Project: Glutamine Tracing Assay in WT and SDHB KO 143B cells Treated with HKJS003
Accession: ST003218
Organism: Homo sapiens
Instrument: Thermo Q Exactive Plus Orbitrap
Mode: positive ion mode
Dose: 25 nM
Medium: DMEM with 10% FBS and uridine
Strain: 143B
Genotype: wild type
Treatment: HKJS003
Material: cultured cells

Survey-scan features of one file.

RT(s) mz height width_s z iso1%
667 440.963 4.4e4 28 - -
667 112.051 4.4e4 139 - -
667 118.091 4.4e4 16 - -
667 150.078 3.0e4 13 - -
667 204.008 2.9e4 19 - -
667 152.036 2.5e4 16 - -
669 322.993 7.9e4 26 - -
669 154.990 4.5e4 45 - -
669 256.030 4.2e4 16 - -
669 166.098 3.9e4 48 - -
669 192.102 3.4e4 28 - -
669 179.092 3.3e4 22 - -
669 135.117 3.0e4 15 - -
669 280.984 2.7e4 10 - -
670 362.985 1.6e5 25 - -
670 400.970 3.2e4 14 - -
670 164.128 3.1e4 22 - -
672 130.154 5.9e4 28 - -
672 483.992 5.9e4 19 - -
672 118.082 5.1e4 112 - -
672 133.105 3.7e4 28 - -
672 108.058 3.4e4 17 - -
672 258.207 3.3e4 28 - -
672 197.117 3.0e4 7 - -
672 163.098 2.6e4 19 - -
673 406.949 4.7e4 38 - -
673 222.149 2.8e4 28 - -
673 289.274 2.8e4 14 - -
675 251.201 4.2e4 71 - -
675 107.086 4.2e4 93 - -
675 167.118 3.9e4 149 - -
675 135.067 2.7e4 9 - -
676 484.991 1.2e5 16 - -
676 345.080 6.2e4 60 - -
676 244.191 4.5e4 36 - -
676 105.070 3.4e4 44 - -
676 185.184 3.2e4 30 - -
676 164.144 3.0e4 22 - -
678 340.063 1.1e5 55 - -
678 391.284 4.8e4 223 - -
